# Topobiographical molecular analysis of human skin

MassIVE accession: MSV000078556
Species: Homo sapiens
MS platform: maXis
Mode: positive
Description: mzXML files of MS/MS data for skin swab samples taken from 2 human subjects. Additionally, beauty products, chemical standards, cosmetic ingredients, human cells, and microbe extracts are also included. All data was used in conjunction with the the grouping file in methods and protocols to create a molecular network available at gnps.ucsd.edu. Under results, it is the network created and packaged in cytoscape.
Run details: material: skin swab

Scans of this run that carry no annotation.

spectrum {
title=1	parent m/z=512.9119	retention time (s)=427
M/Z;Int.
124.082;380
133.085;1000
134.089;370
177.113;500
230.153;480
243.150;670
285.278;780
286.210;510
313.210;430
328.258;350
329.306;580
349.793;320
406.246;520
406.752;410
414.758;750
415.262;620
419.230;360
478.036;330
493.345;580
504.356;680
504.865;840
511.293;710
}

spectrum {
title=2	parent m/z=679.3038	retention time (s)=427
M/Z;Int.
337.106;497
338.108;90
365.135;1000
366.138;192
367.143;66
557.398;68
558.401;33
597.455;33
677.353;213
677.466;32
}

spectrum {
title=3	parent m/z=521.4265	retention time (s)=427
M/Z;Int.
117.088;58
123.079;38
124.078;37
133.086;101
134.088;37
177.113;104
199.125;36
243.151;36
287.177;36
295.688;46
352.258;39
414.764;39
415.264;39
457.317;44
504.365;49
512.871;1000
513.372;449
513.875;289
514.374;75
515.349;330
515.852;138
516.354;117
}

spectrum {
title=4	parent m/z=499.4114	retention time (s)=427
M/Z;Int.
102.065;31
117.092;30
133.086;109
177.110;98
199.094;36
327.763;42
333.193;49
349.780;38
377.220;51
384.240;39
395.225;66
481.260;31
482.342;37
482.849;47
490.858;1000
491.360;475
491.862;148
492.359;63
493.337;295
493.839;183
}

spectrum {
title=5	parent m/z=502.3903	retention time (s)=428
M/Z;Int.
133.086;145
177.115;58
199.127;73
221.139;81
243.151;66
276.159;62
333.189;61
392.750;96
393.251;59
481.260;60
490.857;1000
491.359;608
491.863;298
492.363;115
493.335;664
493.834;373
494.340;108
494.838;62
499.373;769
499.873;396
500.375;220
500.871;100
}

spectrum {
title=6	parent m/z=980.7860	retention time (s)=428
M/Z;Int.
97.106;369
133.086;400
173.133;339
204.095;339
207.069;354
220.102;369
287.173;339
306.138;369
405.231;385
440.281;339
442.433;339
536.392;354
553.336;400
569.180;339
620.342;385
725.650;385
733.474;354
769.569;354
963.681;970
964.680;1000
977.585;400
977.688;446
}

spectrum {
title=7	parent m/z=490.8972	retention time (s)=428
M/Z;Int.
133.084;966
177.113;550
188.104;888
197.231;416
199.124;505
221.139;921
285.280;607
287.177;528
329.307;416
333.181;573
352.762;393
384.239;1000
384.737;517
392.752;764
393.247;483
395.232;797
415.809;427
455.358;472
460.837;450
481.254;393
482.342;382
482.851;1000
}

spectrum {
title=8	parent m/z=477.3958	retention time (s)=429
M/Z;Int.
124.084;41
133.085;155
177.114;69
221.137;39
232.130;52
289.163;54
329.301;44
362.225;93
362.726;69
370.738;77
371.236;75
373.213;61
377.214;37
460.331;65
460.840;38
468.847;1000
469.347;527
469.848;155
470.346;39
470.855;44
471.323;426
471.823;167
}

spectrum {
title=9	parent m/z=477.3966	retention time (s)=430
M/Z;Int.
133.088;102
177.112;37
210.116;48
221.139;37
232.128;45
276.157;48
298.173;39
317.710;41
327.761;38
362.225;64
362.727;50
370.734;97
373.218;76
446.829;34
460.335;96
468.846;1000
469.347;642
469.849;133
470.347;90
471.322;462
471.824;217
472.327;38
}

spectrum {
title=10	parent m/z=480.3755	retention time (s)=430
M/Z;Int.
133.084;374
177.110;270
189.092;118
221.140;120
285.274;102
286.214;86
318.209;147
370.739;259
373.217;188
419.227;92
468.845;665
469.347;733
469.847;288
470.341;157
471.323;1000
471.822;691
472.327;325
472.829;147
477.358;225
477.858;398
478.357;202
478.866;133
}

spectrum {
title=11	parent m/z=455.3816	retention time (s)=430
M/Z;Int.
102.067;65
133.087;166
177.112;56
210.111;53
232.128;57
285.275;50
298.166;50
325.286;117
333.188;55
340.210;161
340.707;51
348.723;109
351.200;159
351.701;49
438.319;78
438.823;55
446.833;1000
447.332;495
447.835;184
449.310;773
449.810;316
450.318;89
}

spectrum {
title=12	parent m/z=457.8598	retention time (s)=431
M/Z;Int.
133.085;227
177.113;94
276.155;84
325.289;138
333.194;76
340.208;157
348.724;67
351.203;173
351.700;131
352.199;74
421.345;73
439.354;90
446.834;637
447.333;448
447.832;169
448.333;116
449.312;1000
449.813;404
450.313;150
455.350;206
455.848;173
456.346;192
}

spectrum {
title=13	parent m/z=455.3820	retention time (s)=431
M/Z;Int.
102.067;141
117.094;78
133.088;83
177.111;181
221.138;107
285.283;81
329.316;89
340.205;103
340.712;93
348.718;83
351.199;213
351.697;155
421.350;103
436.330;87
438.316;107
446.834;1000
447.335;918
447.832;197
449.311;831
449.812;445
450.316;83
453.324;86
}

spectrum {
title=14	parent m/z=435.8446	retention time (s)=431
M/Z;Int.
133.086;84
188.101;70
232.129;109
243.154;108
254.141;86
318.194;74
329.189;215
329.689;111
374.259;65
399.329;66
401.336;71
413.275;83
417.337;112
424.817;382
425.319;476
425.817;66
427.297;1000
427.798;518
428.303;237
428.799;90
433.335;159
434.316;76
}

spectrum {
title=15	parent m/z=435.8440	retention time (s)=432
M/Z;Int.
133.085;114
221.137;130
233.069;108
308.147;250
318.192;193
326.151;114
329.186;169
340.201;133
365.141;105
401.344;111
403.292;111
405.275;114
417.341;117
418.363;111
424.819;265
425.318;262
425.824;205
427.296;1000
427.799;452
428.301;259
433.837;111
434.317;133
}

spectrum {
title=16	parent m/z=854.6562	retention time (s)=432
M/Z;Int.
126.984;182
161.061;285
177.112;263
183.050;175
215.142;190
235.140;182
271.193;175
354.220;212
373.230;190
377.243;168
484.255;197
497.350;197
525.366;182
525.895;190
833.625;409
846.482;175
849.614;212
850.634;1000
851.525;241
851.640;985
852.518;212
852.635;482
}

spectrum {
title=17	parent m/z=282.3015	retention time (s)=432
M/Z;Int.
95.087;205
97.102;395
109.102;225
111.079;235
111.117;235
114.089;285
121.104;310
125.096;205
125.129;200
135.118;220
137.131;275
139.113;210
149.134;370
153.129;265
156.135;400
163.144;325
184.170;360
226.217;215
247.244;1000
248.242;355
265.252;875
266.256;305
}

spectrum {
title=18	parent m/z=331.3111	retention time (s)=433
M/Z;Int.
96.092;111
105.034;377
130.000;50
137.139;55
138.132;50
139.146;57
140.151;52
147.120;52
149.060;1000
150.062;130
155.174;55
200.034;52
239.236;152
240.241;157
255.120;57
257.246;143
258.257;55
274.266;64
299.179;55
311.196;59
313.272;354
314.282;100
}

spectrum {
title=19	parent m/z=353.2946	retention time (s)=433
M/Z;Int.
116.965;380
130.999;380
132.094;400
151.103;540
152.103;500
159.021;400
161.099;420
196.017;380
198.017;380
199.029;400
211.134;400
217.043;1000
219.026;400
220.028;400
229.000;420
231.154;480
263.166;440
283.204;380
319.301;440
331.305;500
339.293;440
351.216;440
}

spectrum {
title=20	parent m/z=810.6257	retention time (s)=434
M/Z;Int.
117.068;233
117.092;250
123.116;190
125.101;207
136.120;241
249.169;207
337.101;285
338.119;207
347.124;190
353.225;190
366.136;198
385.299;233
389.207;207
429.267;198
613.376;293
686.751;216
756.487;224
790.480;207
793.565;216
806.608;1000
807.591;474
808.350;198
}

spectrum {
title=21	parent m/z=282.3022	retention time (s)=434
M/Z;Int.
97.064;157
100.076;202
109.100;162
111.117;266
114.092;255
121.100;253
125.131;168
128.107;275
135.118;262
142.123;260
149.131;170
163.146;204
170.154;189
177.162;236
191.180;177
198.185;183
226.214;174
243.233;221
247.242;800
248.246;304
265.252;1000
266.258;213
}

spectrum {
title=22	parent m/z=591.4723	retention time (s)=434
M/Z;Int.
411.362;1000
412.366;314
413.367;55
429.369;107
430.374;44
}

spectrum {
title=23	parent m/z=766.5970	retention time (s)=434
M/Z;Int.
134.095;151
155.104;164
162.095;164
221.135;151
223.162;139
239.157;151
249.144;139
309.179;145
309.204;164
337.104;151
343.220;158
346.195;151
411.364;194
436.310;164
449.300;460
450.315;182
468.284;170
746.562;176
762.585;1000
763.592;661
763.932;151
764.316;145
}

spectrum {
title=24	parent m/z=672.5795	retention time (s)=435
M/Z;Int.
117.090;95
133.085;167
177.112;146
221.136;94
222.142;39
265.164;101
285.279;127
309.193;79
310.199;40
329.304;121
330.306;35
353.216;63
371.224;45
373.332;38
459.280;66
460.282;54
523.417;48
611.469;47
655.499;1000
656.502;393
657.504;110
658.512;41
}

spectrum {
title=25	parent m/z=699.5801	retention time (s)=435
M/Z;Int.
117.091;421
131.077;180
133.086;978
163.075;208
177.114;1000
178.118;236
197.226;174
221.138;568
241.256;191
265.165;343
285.280;388
286.280;303
309.192;247
329.306;556
330.304;298
343.159;202
365.136;230
373.331;315
398.241;180
503.299;658
567.456;208
656.508;180
}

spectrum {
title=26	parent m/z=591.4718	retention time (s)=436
M/Z;Int.
107.050;56
107.085;68
131.072;58
142.074;56
157.101;60
175.095;63
179.074;56
187.156;56
202.123;60
215.139;82
221.230;65
256.239;63
271.219;68
293.144;60
315.190;65
411.362;1000
412.366;427
413.370;63
429.370;193
430.375;97
589.390;77
589.427;184
}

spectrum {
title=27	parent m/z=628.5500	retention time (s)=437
M/Z;Int.
133.087;108
177.111;91
221.139;64
241.254;62
242.254;35
265.166;41
285.279;100
286.286;37
309.193;32
329.304;98
353.218;32
415.252;118
416.251;41
567.441;34
611.473;1000
612.477;360
613.480;116
}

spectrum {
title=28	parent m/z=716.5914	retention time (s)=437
M/Z;Int.
125.134;265
131.086;301
163.147;289
173.154;361
177.118;542
198.132;277
221.141;265
285.278;265
301.153;265
337.112;470
346.221;265
353.218;518
359.188;361
375.200;289
491.766;325
495.372;289
530.862;265
613.320;301
622.339;277
683.514;313
699.523;843
700.533;1000
}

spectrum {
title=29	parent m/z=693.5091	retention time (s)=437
M/Z;Int.
95.085;500
105.069;479
107.085;500
123.118;479
141.052;521
143.102;458
163.015;479
173.151;458
205.054;542
215.116;625
271.191;458
307.261;708
336.089;479
365.132;1000
381.107;854
383.117;542
399.202;562
425.256;479
585.224;542
630.200;562
691.333;500
691.467;562
}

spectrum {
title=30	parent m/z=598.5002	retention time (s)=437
M/Z;Int.
103.039;230
105.033;212
123.112;265
147.070;248
235.119;522
243.245;212
269.243;425
285.277;301
290.149;301
321.729;248
329.300;221
341.208;257
365.145;310
371.251;283
483.368;292
486.691;248
498.326;265
577.382;221
581.425;1000
582.424;372
583.408;221
588.890;221
}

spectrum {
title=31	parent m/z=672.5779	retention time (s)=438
M/Z;Int.
133.086;225
163.075;104
177.111;167
179.120;63
184.106;63
197.229;71
221.140;111
227.132;68
265.164;202
285.278;225
286.278;63
327.199;71
329.305;209
337.111;76
353.271;86
397.236;76
459.286;136
460.272;83
479.411;78
655.502;1000
656.505;492
657.510;184
}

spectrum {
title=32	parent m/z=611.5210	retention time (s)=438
M/Z;Int.
111.117;129
131.072;141
133.086;917
135.102;199
177.111;1000
197.226;148
221.140;344
239.148;116
241.251;225
265.166;296
269.247;129
285.280;675
286.281;158
309.193;154
327.203;122
329.303;431
353.215;132
371.231;125
397.239;116
415.253;453
416.250;122
435.358;145
}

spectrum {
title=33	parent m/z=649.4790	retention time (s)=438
M/Z;Int.
95.091;62
154.079;49
185.130;51
196.092;51
219.135;55
249.147;51
283.265;58
305.137;53
307.266;73
311.137;62
312.281;64
337.106;1000
338.107;197
339.113;51
364.103;51
365.136;62
437.237;53
562.375;60
633.449;120
640.081;58
647.412;93
647.446;89
}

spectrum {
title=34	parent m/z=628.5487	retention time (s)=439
M/Z;Int.
133.085;151
177.114;123
221.140;67
222.140;32
265.163;50
285.281;62
309.191;73
329.301;63
330.301;38
353.223;38
415.257;90
416.262;68
567.443;36
611.473;1000
612.476;236
613.483;47
614.476;44
}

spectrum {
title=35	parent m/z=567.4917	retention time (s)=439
M/Z;Int.
125.134;263
131.074;120
133.085;1000
141.164;270
177.112;807
178.115;187
197.228;167
221.137;467
239.151;143
241.250;183
265.165;283
269.248;223
283.176;177
285.278;477
286.286;360
327.203;123
329.301;467
353.223;123
371.228;600
372.226;187
435.375;120
523.424;160
}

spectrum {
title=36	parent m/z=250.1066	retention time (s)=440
M/Z;Int.
105.034;135
151.053;73
169.068;34
176.063;256
177.068;47
178.077;85
179.058;40
183.081;33
202.066;76
203.073;299
204.080;117
206.092;35
232.075;1000
233.079;145
}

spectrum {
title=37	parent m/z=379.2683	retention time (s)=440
M/Z;Int.
104.053;37
105.034;55
177.069;87
179.080;31
203.073;114
204.080;374
206.089;32
232.076;389
233.080;66
250.087;1000
251.089;227
252.089;64
}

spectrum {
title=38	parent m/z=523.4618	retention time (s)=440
M/Z;Int.
117.093;172
127.145;146
133.086;1000
177.112;656
221.137;299
222.144;149
239.146;321
241.257;179
242.265;123
265.166;112
269.253;276
284.178;131
285.280;661
286.283;183
327.200;862
328.198;149
329.301;254
435.365;198
479.389;164
507.390;127
521.209;213
521.352;179
}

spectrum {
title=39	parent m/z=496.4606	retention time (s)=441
M/Z;Int.
133.087;110
177.113;103
221.138;35
283.175;232
285.279;75
329.304;52
479.395;1000
480.398;260
481.398;54
}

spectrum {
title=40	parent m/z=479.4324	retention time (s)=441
M/Z;Int.
113.131;125
117.094;73
127.151;122
128.148;83
133.086;1000
141.166;180
151.095;128
177.111;859
195.123;104
197.229;245
221.140;242
239.152;187
241.254;147
269.249;98
281.161;76
283.175;951
284.184;187
285.279;410
329.309;287
330.308;110
347.328;107
435.366;141
}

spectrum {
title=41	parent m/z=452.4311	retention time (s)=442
M/Z;Int.
133.086;168
177.112;85
221.138;33
239.149;330
240.154;38
285.279;89
329.305;38
435.369;1000
436.372;246
437.374;47
}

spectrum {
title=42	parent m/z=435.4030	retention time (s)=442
M/Z;Int.
89.061;94
133.086;1000
134.086;112
139.148;87
141.164;85
149.024;83
151.096;145
156.198;64
177.113;447
178.108;101
195.121;138
197.227;151
200.152;69
221.139;80
239.149;743
240.149;197
241.253;67
285.285;151
286.281;87
329.305;161
392.334;76
419.343;80
}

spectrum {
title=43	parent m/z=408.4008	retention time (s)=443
M/Z;Int.
107.071;33
133.087;157
134.089;41
151.099;48
177.110;85
195.123;414
196.125;34
197.225;50
391.342;1000
392.346;205
}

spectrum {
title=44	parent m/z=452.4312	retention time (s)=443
M/Z;Int.
133.087;193
177.113;97
197.226;33
221.140;38
239.149;302
240.153;33
285.278;79
329.305;54
435.369;1000
436.371;251
437.374;45
}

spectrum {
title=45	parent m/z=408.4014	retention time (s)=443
M/Z;Int.
133.086;112
177.113;86
195.123;311
196.126;41
285.279;68
391.342;1000
392.346;224
393.346;61
}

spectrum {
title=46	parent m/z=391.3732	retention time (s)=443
M/Z;Int.
107.069;114
108.075;38
111.116;38
112.122;38
113.135;39
127.148;62
133.085;431
134.090;74
151.099;55
155.122;38
155.176;38
159.029;44
161.008;39
177.113;214
178.115;50
195.123;1000
196.125;50
197.130;44
197.229;87
199.228;46
285.280;65
329.309;38
}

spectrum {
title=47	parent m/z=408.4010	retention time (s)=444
M/Z;Int.
107.071;38
133.087;209
177.113;51
195.123;375
196.126;30
285.278;98
391.342;1000
392.346;351
393.350;56
}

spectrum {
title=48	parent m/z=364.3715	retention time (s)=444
M/Z;Int.
107.070;104
111.116;36
133.086;311
134.090;104
141.163;52
151.097;1000
152.100;112
164.082;36
197.227;83
241.252;35
285.277;87
329.297;31
347.316;798
348.319;333
349.317;49
}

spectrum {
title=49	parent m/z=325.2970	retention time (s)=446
M/Z;Int.
112.087;655
121.101;759
131.006;827
139.120;793
147.983;655
157.057;931
197.062;862
207.203;689
219.212;689
245.894;655
269.147;1000
271.144;724
278.258;655
310.314;517
311.294;724
323.189;759
}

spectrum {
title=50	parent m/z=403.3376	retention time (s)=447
M/Z;Int.
93.070;45
103.051;53
127.110;53
138.099;55
163.083;53
171.138;1000
172.144;193
173.157;45
185.135;48
202.010;45
231.172;57
243.127;48
251.210;45
255.161;48
309.221;53
346.676;45
365.131;43
383.413;53
384.215;50
401.356;62
401.411;74
403.333;57
}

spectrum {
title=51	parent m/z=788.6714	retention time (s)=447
M/Z;Int.
115.113;412
117.094;381
173.154;968
175.135;333
177.058;429
177.107;365
231.193;762
286.227;333
301.198;365
324.970;349
337.097;476
365.139;476
366.149;349
426.296;365
449.351;381
491.303;349
597.437;365
620.426;397
723.439;349
742.987;365
771.581;1000
773.619;349
}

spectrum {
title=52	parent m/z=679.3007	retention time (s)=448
M/Z;Int.
337.105;429
338.104;122
365.135;1000
366.140;178
676.515;49
}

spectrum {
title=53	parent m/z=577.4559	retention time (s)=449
M/Z;Int.
109.063;82
199.127;105
309.278;1000
310.280;575
313.271;146
337.107;262
338.109;85
365.136;231
437.241;116
496.418;88
496.451;85
525.371;85
539.398;122
541.380;95
558.464;116
568.905;197
569.409;422
569.900;85
570.747;85
571.374;197
571.890;160
575.412;112
}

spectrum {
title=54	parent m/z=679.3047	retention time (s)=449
M/Z;Int.
337.106;514
338.110;156
339.104;32
365.137;1000
365.318;38
366.138;325
367.141;100
403.272;34
467.275;34
677.460;35
}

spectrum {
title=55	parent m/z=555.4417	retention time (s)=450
M/Z;Int.
124.080;55
133.082;70
197.001;51
265.255;61
276.159;53
277.088;55
298.179;51
299.224;53
309.280;1000
310.280;214
342.197;57
386.260;51
439.293;51
472.549;51
524.860;51
526.761;51
546.883;298
546.947;53
547.384;188
549.368;125
549.860;235
553.714;63
}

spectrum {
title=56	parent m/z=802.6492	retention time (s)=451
M/Z;Int.
133.087;63
177.109;63
283.264;1000
284.266;240
286.268;72
337.095;66
353.215;66
355.205;61
357.265;66
365.140;99
386.326;66
439.348;63
459.259;61
544.323;72
557.332;80
769.492;69
785.566;262
786.574;61
793.536;69
799.531;80
800.062;63
800.597;61
}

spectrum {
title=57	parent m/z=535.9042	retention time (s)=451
M/Z;Int.
133.085;98
135.121;51
147.113;65
269.245;72
309.279;1000
310.281;246
311.283;80
350.764;58
436.378;68
453.400;73
457.349;541
458.349;101
499.363;49
524.873;239
525.376;246
525.862;134
526.835;51
527.348;271
527.849;108
533.386;712
533.886;429
534.394;155
}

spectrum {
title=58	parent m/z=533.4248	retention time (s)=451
M/Z;Int.
95.083;44
109.101;60
117.090;47
133.087;80
142.102;41
218.104;43
309.278;1000
310.282;184
311.273;41
435.369;156
436.369;131
437.232;62
437.375;55
452.394;293
453.399;80
457.352;232
524.872;319
525.373;251
525.876;77
527.349;136
527.847;41
531.392;50
}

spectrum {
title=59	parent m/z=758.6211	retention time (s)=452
M/Z;Int.
117.088;44
134.089;39
177.114;54
192.156;41
199.124;41
265.167;52
283.264;1000
284.266;201
285.268;56
337.106;54
365.135;46
366.143;56
460.278;41
539.847;58
741.531;147
742.536;61
743.551;44
749.992;47
755.527;130
756.031;51
756.523;74
757.027;52
}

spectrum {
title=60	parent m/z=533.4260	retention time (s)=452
M/Z;Int.
109.103;79
133.085;209
199.116;76
233.120;127
239.148;121
309.278;1000
310.280;104
353.299;90
405.796;76
435.368;288
452.396;548
453.399;153
454.397;136
457.349;604
498.335;76
524.873;297
525.374;124
525.881;119
527.356;299
530.380;79
531.331;127
531.365;234
}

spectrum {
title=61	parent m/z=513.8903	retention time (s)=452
M/Z;Int.
133.086;63
188.112;61
265.259;115
309.277;1000
310.283;247
311.291;63
371.267;61
401.773;61
435.365;298
436.375;80
481.355;101
494.416;61
502.853;331
503.361;191
503.857;90
505.338;325
505.840;394
506.343;61
511.296;65
511.371;271
511.876;350
512.379;153
}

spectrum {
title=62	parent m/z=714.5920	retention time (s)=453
M/Z;Int.
131.070;40
133.088;72
214.158;37
221.133;37
283.263;1000
284.266;275
300.195;37
319.202;37
365.136;44
365.756;37
371.296;37
385.311;39
399.278;52
427.522;40
429.840;40
697.509;190
698.513;116
700.517;40
711.503;45
712.000;63
712.503;54
713.017;45
}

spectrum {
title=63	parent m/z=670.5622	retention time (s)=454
M/Z;Int.
95.085;31
133.084;76
159.920;31
163.074;68
164.080;34
177.112;36
179.008;31
205.122;33
265.169;33
283.263;1000
284.265;176
294.688;31
325.210;48
334.273;34
345.253;31
361.237;34
438.236;40
589.421;40
653.481;277
654.490;56
655.493;41
668.535;51
}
